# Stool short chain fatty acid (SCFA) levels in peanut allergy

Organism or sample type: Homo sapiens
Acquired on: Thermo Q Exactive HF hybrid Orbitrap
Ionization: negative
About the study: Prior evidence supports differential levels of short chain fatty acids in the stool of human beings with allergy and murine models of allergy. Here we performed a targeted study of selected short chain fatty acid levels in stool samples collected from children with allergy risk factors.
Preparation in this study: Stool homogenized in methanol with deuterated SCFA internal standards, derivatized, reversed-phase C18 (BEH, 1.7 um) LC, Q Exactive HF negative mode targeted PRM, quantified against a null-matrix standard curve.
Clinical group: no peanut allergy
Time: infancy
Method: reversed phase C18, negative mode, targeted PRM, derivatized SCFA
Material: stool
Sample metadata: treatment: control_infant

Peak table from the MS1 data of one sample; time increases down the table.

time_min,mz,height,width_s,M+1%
4.02,171.1021,2.2e4,17,-
4.02,168.0021,2.1e4,2,-
4.02,155.0706,1.5e4,17,-
4.02,169.0864,1.3e4,13,-
4.02,164.0347,1.1e4,2,-
4.02,179.0345,8.7e3,1,-
4.02,299.2597,6.7e3,1,-
4.02,163.0394,2.2e4,2,-
4.02,173.1178,1.9e4,6,-
4.02,236.1041,1.9e4,5,-
4.02,269.2127,1.6e4,4,-
4.02,271.2284,1.3e4,2,-
4.02,185.1179,9.4e3,4,-
4.03,208.0725,2.7e4,4,-
4.03,244.1544,1.6e4,4,-
4.03,199.0973,1.1e4,8,-
4.04,159.8861,1.9e4,20,-
4.04,164.8949,1.4e4,15,-
4.04,158.8924,1.3e4,16,-
4.05,160.8920,2.1e4,10,-
4.05,180.0410,2.0e4,7,-
4.05,297.9250,1.2e4,9,-
4.05,189.0166,8.8e3,4,-
4.06,195.9243,2.5e4,4,-
4.06,325.8445,2.3e4,3,-
4.06,332.8473,2.3e4,3,-
4.06,357.8393,2.1e4,4,-
4.06,259.8562,2.0e4,3,-
4.06,258.8570,1.9e4,3,-
4.06,194.9054,1.9e4,3,-
4.06,266.8550,1.9e4,2,-
4.06,150.9337,1.9e4,7,-
4.06,217.8539,1.7e4,2,-
4.06,312.8599,1.7e4,5,-
4.06,161.9129,1.6e4,2,-
4.06,408.8419,1.4e4,3,-
4.06,314.8512,1.4e4,5,-
4.06,446.7668,1.4e4,4,-
4.06,288.8593,1.3e4,2,-
4.06,378.8524,1.3e4,2,-
4.06,193.9238,1.3e4,5,-
4.06,468.8178,1.1e4,2,-
4.06,277.9370,1.1e4,3,-
4.06,313.8501,1.0e4,4,-
4.06,478.8179,8.7e3,3,-
4.06,378.7791,3.0e4,2,-
4.06,311.8339,2.9e4,3,-
4.06,185.9157,2.8e4,3,-
4.06,455.7875,2.7e4,4,-
4.06,163.9407,2.6e4,24,-
4.06,474.8347,2.5e4,5,-
4.06,262.8515,2.5e4,4,-
4.06,256.8467,2.4e4,3,-
4.06,423.8504,2.4e4,4,-
4.06,320.8913,2.4e4,4,-
4.06,379.8214,2.4e4,5,-
4.06,278.8536,2.4e4,5,-
4.06,397.8266,2.2e4,3,-
4.06,294.8309,2.2e4,2,-
4.06,453.8216,2.1e4,6,-
4.06,385.8340,2.1e4,5,-
4.06,418.8465,1.9e4,10,-
4.06,325.8682,1.9e4,3,-
4.06,233.8562,1.9e4,4,-
4.06,165.8937,1.8e4,2,-
4.06,279.8614,1.7e4,4,-
4.06,171.9464,1.7e4,2,-
4.06,220.8491,1.6e4,2,-
4.06,211.9143,1.5e4,9,-
4.06,219.9500,1.5e4,2,-
4.06,388.8011,1.3e4,4,-
4.06,268.8688,1.3e4,6,-
4.06,419.8557,1.3e4,4,-
4.06,312.8653,1.2e4,2,-
4.06,286.8417,1.1e4,2,-
4.06,407.7821,1.1e4,2,-
4.06,344.8517,9.3e3,3,-
4.06,374.8472,8.8e3,8,-
4.06,236.8779,8.4e3,2,-
4.06,262.9207,8.1e3,3,-
4.06,266.9096,7.5e3,2,-
4.07,388.8425,2.0e4,4,-
4.07,237.8881,1.7e4,5,-
4.07,201.9058,1.7e4,5,-
4.07,202.9287,1.4e4,2,-
4.07,248.9221,1.2e4,8,-
4.07,383.8576,1.2e4,6,-
4.07,226.8977,1.1e4,6,-
4.07,316.8703,1.0e4,4,-
4.07,451.8452,1.0e4,3,-
4.07,245.9475,9.8e3,2,-
4.07,186.9336,2.9e4,6,-
4.07,392.8705,2.2e4,10,-
4.07,363.8761,2.1e4,9,-
4.07,300.9193,2.1e4,10,-
4.07,199.9210,1.8e4,13,-
4.07,273.9191,1.8e4,14,-
4.07,447.8276,1.6e4,9,-
4.07,201.9421,1.5e4,5,-
4.07,441.8098,1.1e4,4,-
4.07,283.9473,1.0e4,38,-
4.08,259.9096,2.9e4,85,-
4.08,265.9109,2.4e4,9,-
4.08,242.8875,2.1e4,4,-
4.08,274.8593,2.1e4,7,-
4.08,408.8483,2.0e4,4,-
4.08,190.8881,1.9e4,15,-
4.08,282.9500,1.6e4,75,-
4.08,277.9069,1.6e4,9,-
4.08,325.9070,1.5e4,10,-
4.08,484.8350,1.5e4,10,-
4.08,410.8432,1.5e4,4,-
4.08,252.8837,1.4e4,9,-
4.08,287.9061,1.4e4,71,-
4.08,200.8805,1.3e4,6,-
4.08,211.9080,1.2e4,5,-
4.08,451.8088,1.1e4,8,-
4.08,201.8949,1.1e4,6,-
4.08,391.8609,1.0e4,2,-
4.08,364.8748,9.2e3,5,-
4.08,157.9305,9.0e3,4,-
4.08,235.8621,2.6e4,3,-
4.08,297.8276,2.5e4,5,-
4.08,223.9021,2.5e4,3,-
4.08,159.8593,2.4e4,8,-
4.08,249.9423,2.3e4,9,-
4.08,398.8872,2.3e4,8,-
4.08,152.9247,2.2e4,11,-
4.08,326.8549,2.2e4,11,-
4.08,420.8599,2.0e4,10,-
4.08,269.9065,2.0e4,30,-
4.08,255.9511,2.0e4,40,-
4.08,387.8346,2.0e4,5,-
4.08,156.8941,1.9e4,6,-
4.08,267.9532,1.8e4,6,-
4.08,190.8815,1.7e4,4,-
4.08,195.9067,1.7e4,7,-
4.08,263.8897,1.7e4,11,-
4.08,247.9626,1.7e4,44,-
4.08,439.8150,1.6e4,8,-
4.08,161.8934,1.5e4,10,-
4.08,349.9021,1.4e4,10,-
4.08,308.8567,1.3e4,4,-
4.08,319.8896,1.2e4,12,-
4.08,154.9229,1.2e4,8,-
4.08,188.9416,1.1e4,3,-
4.08,435.8948,1.0e4,11,-
4.08,425.8456,9.6e3,3,-
4.08,169.9069,9.2e3,4,-
4.08,263.9123,8.0e3,2,-
4.09,292.9093,2.5e4,37,-
4.09,458.8625,2.4e4,8,-
4.09,198.8850,2.3e4,6,-
4.09,277.8771,2.1e4,21,-
4.09,159.8932,1.9e4,9,-
4.09,411.8943,1.8e4,28,-
4.09,455.8221,1.2e4,7,-
4.09,303.8966,1.0e4,5,-
4.09,373.9057,8.4e3,2,-
4.10,213.8730,2.7e4,8,-
4.10,240.0627,2.6e4,5,-
4.10,315.8643,1.8e4,28,-
4.10,279.9551,1.8e4,84,-
4.10,289.8907,1.5e4,10,-
4.10,492.8065,1.4e4,20,-
4.10,353.8566,1.3e4,3,-
4.10,266.8732,1.2e4,10,-
4.10,267.9091,1.2e4,2,-
4.10,354.8585,9.0e3,4,-
4.10,235.9901,2.6e4,6,-
4.10,255.8223,2.4e4,9,-
4.10,306.8597,2.2e4,7,-
4.10,229.8743,1.9e4,14,-
4.10,213.8875,1.2e4,15,-
4.10,410.8132,1.2e4,20,-
4.10,318.8755,1.2e4,14,-
4.10,300.9096,1.1e4,3,-
4.10,305.9003,1.1e4,3,-
4.10,288.9016,1.1e4,29,-
4.10,332.8973,9.5e3,6,-
4.10,267.8484,2.9e4,12,-
4.10,264.9097,2.3e4,10,-
4.10,421.8432,1.4e4,33,-
4.10,286.9127,1.4e4,30,-
4.10,401.8828,1.3e4,11,-
4.10,175.9413,1.2e4,15,-
4.10,437.8313,9.0e3,3,-
4.11,482.8124,1.9e4,19,-
4.11,181.0156,9.1e3,2,-
4.11,325.8628,7.5e3,2,-
4.11,321.9430,1.3e4,16,-
4.11,170.8327,1.3e4,12,-
4.11,429.8605,9.0e3,2,-
4.11,179.0345,8.8e3,3,-
4.12,286.9085,2.6e4,74,-
4.12,167.8361,8.3e3,7,-
4.12,420.8246,7.9e3,2,-
4.13,241.8922,2.6e4,37,-
4.13,339.8850,1.5e4,53,-
4.13,353.8573,1.5e4,4,-
4.13,187.0972,1.2e4,40,-
4.13,394.8424,1.2e4,11,-
4.13,179.0708,1.2e4,2,-
4.13,489.8305,1.1e4,18,-
4.13,309.8947,8.7e3,7,-
4.13,162.9818,7.9e3,2,-
4.13,236.7589,7.7e3,6,-
4.13,283.9137,2.6e4,76,-
4.13,188.8872,1.4e4,16,-
4.13,366.8880,1.2e4,19,-
4.13,184.8893,9.7e3,18,-
4.13,172.8297,8.9e3,2,-
4.13,384.8578,6.8e3,2,-
4.14,369.8613,1.8e4,49,-
4.14,403.8792,1.5e4,34,-
4.14,495.8468,9.7e3,10,-
4.14,405.8767,1.8e4,29,-
4.14,249.9194,1.7e4,19,-
4.14,166.0138,9.7e3,5,-
4.14,281.0896,9.6e3,4,-
4.14,354.8968,7.5e3,2,-
4.14,437.8490,1.6e4,34,-
4.14,295.9057,1.5e4,33,-
4.14,464.8793,1.2e4,14,-
4.14,211.9080,9.8e3,5,-
4.14,185.1179,7.2e3,7,-
4.15,200.9978,1.2e4,35,-
4.15,355.8560,1.1e4,1,-
4.15,486.8340,9.3e3,3,-
4.15,223.9022,1.4e4,7,-
4.15,415.8673,1.3e4,67,-
4.15,215.9048,1.2e4,7,-
4.15,460.8579,9.1e3,4,-
4.16,230.7664,2.6e4,15,-
4.16,273.9236,2.1e4,11,-
4.16,168.8356,8.5e3,8,-
4.16,257.8195,2.3e4,17,-
4.16,266.9098,8.5e3,6,-
4.16,308.8644,8.0e3,2,-
4.16,300.9097,7.8e3,2,-
4.17,413.8900,1.3e4,19,-
4.17,234.9343,1.1e4,51,-
4.17,314.8512,7.7e3,3,-
4.17,345.9022,3.0e4,84,-
4.17,237.9247,1.3e4,48,-
4.17,429.8603,1.1e4,6,-
4.17,168.9054,9.0e3,4,-
4.17,234.7616,2.0e4,17,-
4.17,181.0162,9.6e3,6,-
4.17,164.0347,9.1e3,18,-
4.17,179.9022,8.2e3,6,-
4.17,294.8856,7.9e3,7,-
4.17,152.0458,7.9e3,6,-
4.18,375.8785,3.0e4,88,-
4.18,235.9914,2.3e4,4,-
4.18,174.9968,2.0e4,6,-
4.18,207.9846,1.6e4,6,-
4.18,190.9754,9.4e3,5,-
4.18,391.8886,8.5e3,3,-
4.18,154.9275,7.5e3,3,-
4.18,214.1075,5.9e3,4,-
4.18,193.9263,1.7e4,14,-
4.18,203.8442,9.7e3,6,-
4.18,387.8766,6.3e3,2,-
4.19,180.8130,8.8e3,3,-
4.19,287.9131,6.7e3,7,-
4.19,274.9608,6.3e3,4,-
4.19,162.9818,1.1e4,3,-
4.19,240.9031,7.5e3,4,-
4.19,189.8577,7.3e3,3,-
4.19,455.8221,6.7e3,3,-
4.20,276.9225,1.3e4,31,-
4.20,370.8870,9.7e3,10,-
4.21,244.1544,6.1e3,2,-
4.22,323.1115,1.3e4,3,-
4.22,404.8468,8.5e3,5,-
4.22,237.9077,7.9e3,14,-
4.22,308.9168,7.5e3,7,-
4.22,355.8938,7.4e3,11,-
4.22,166.0133,6.9e3,2,-
4.22,318.8915,6.5e3,6,-
4.22,287.9403,6.1e3,4,-
4.23,303.9503,1.3e4,33,-
4.23,282.8800,9.7e3,35,-
4.23,161.9250,9.3e3,7,-
4.23,301.8784,7.9e3,3,-
4.23,332.8975,6.6e3,3,-
4.23,343.8675,1.8e4,80,-
4.23,310.8581,1.0e4,39,-
4.23,447.8278,7.9e3,4,-
4.23,222.9616,6.6e3,3,-
4.23,169.0113,6.3e3,2,-
4.23,277.9232,6.2e3,4,-
4.24,350.9245,8.2e3,7,-
4.24,236.1042,6.9e3,2,-
4.24,322.8638,6.8e3,3,-
4.24,226.8711,6.6e3,3,-
4.24,235.8623,2.4e4,6,-
4.24,344.8672,7.8e3,11,-
4.25,291.8655,1.2e4,36,-
4.25,215.9048,7.2e3,7,-
4.25,319.1165,1.1e4,4,-
4.25,168.9054,7.9e3,2,-
4.25,327.9072,7.5e3,6,-
4.25,474.8350,7.0e3,3,-
4.25,365.8898,1.2e4,3,-
4.25,349.1460,9.6e3,3,-
4.25,226.9113,9.0e3,37,-
4.25,232.9391,7.4e3,4,-
4.26,309.8800,1.3e4,39,-
4.26,167.0708,7.4e3,4,-
4.26,229.9526,6.6e3,1,-
4.26,183.9263,5.9e3,3,-
4.26,202.9607,8.5e3,10,-
4.26,166.9427,7.0e3,5,-
4.27,189.0529,8.8e3,1,-
4.27,155.0307,8.3e3,6,-
4.27,365.8152,7.1e3,3,-
4.27,325.8628,1.0e4,3,-
4.27,236.7590,9.5e3,3,-
4.27,322.9047,8.9e3,7,-
4.27,447.0446,8.1e3,3,-
4.27,302.9426,7.4e3,5,-
4.28,353.8569,1.4e4,6,-
4.28,168.9056,1.0e4,2,-
4.28,316.9066,1.0e4,6,-
4.28,250.9650,7.6e3,11,-
4.28,227.9243,6.7e3,1,-
4.28,235.9905,2.4e4,6,-
4.28,207.9842,1.5e4,6,-
4.28,187.8884,1.1e4,38,-
4.28,181.0158,1.1e4,5,-
4.28,266.9103,6.4e3,1,-
4.29,174.9966,2.3e4,5,-
4.29,169.0112,8.6e3,4,-
4.29,209.9291,7.8e3,3,-
4.29,185.1178,7.1e3,2,-
4.29,289.8906,7.0e3,1,-
4.29,153.0298,6.1e3,2,-
4.29,197.0428,1.3e4,29,-
4.29,327.8975,1.0e4,17,-
4.29,190.9748,1.0e4,4,-
4.29,180.9121,7.3e3,6,-
4.29,435.8948,7.3e3,3,-
4.29,243.0109,5.6e3,2,-
4.30,168.9055,1.2e4,2,-
4.30,294.8856,6.5e3,2,-
4.30,185.0427,1.0e4,45,-
4.30,260.9201,9.2e3,13,-
4.30,287.9131,8.0e3,25,-
4.30,179.0709,6.0e3,3,-
4.30,177.9517,5.3e3,3,-
4.31,332.9226,1.1e4,6,-
4.31,226.8711,8.1e3,7,-
4.31,340.8601,7.2e3,3,-
4.31,281.8553,6.4e3,2,-
4.31,434.8745,6.1e3,3,-
4.31,211.9080,6.0e3,3,-
4.31,495.8468,9.8e3,10,-
4.31,359.8534,7.1e3,1,-
4.31,198.0791,6.2e3,2,-
4.31,250.9159,6.0e3,4,-
4.31,166.0128,5.9e3,2,-
4.32,305.9180,2.1e4,87,-
4.32,377.8581,1.4e4,12,-
4.32,325.8627,8.7e3,10,-
4.32,199.0973,8.6e3,18,-
4.32,224.8730,6.9e3,3,-
4.32,195.9273,6.5e3,3,-
4.32,192.8901,5.5e3,4,-
4.32,248.9189,2.7e4,100,-
4.32,199.8993,2.5e4,1,-
4.32,174.9142,2.4e4,11,-
4.32,363.8700,8.2e3,15,-
4.32,222.9616,8.1e3,3,-
4.32,226.9004,8.1e3,3,-
4.32,396.8826,6.8e3,6,-
4.32,281.9146,6.1e3,3,-
4.32,318.8915,5.8e3,4,-
4.32,176.8167,2.6e4,75,-
4.32,235.8616,2.3e4,12,-
4.32,277.9145,2.1e4,84,-
4.32,223.9021,1.5e4,36,-
4.32,225.9156,8.9e3,33,-
4.32,218.9999,7.2e3,3,-
4.32,181.9170,6.6e3,3,-
4.32,210.9295,5.8e3,2,-
4.32,196.9436,5.8e3,2,-
4.32,363.9057,5.5e3,2,-
4.33,191.1074,1.4e4,17,-
4.33,309.9819,9.8e3,6,-
4.33,385.8341,9.1e3,55,-
4.33,363.8915,8.3e3,4,-
4.33,242.8764,5.7e3,2,-
4.33,182.9455,5.7e3,5,-
4.33,280.8202,8.5e3,10,-
4.33,202.9607,8.3e3,2,-
4.33,168.9053,8.0e3,1,-
4.33,379.9226,7.7e3,12,-
4.33,289.8907,7.3e3,3,-
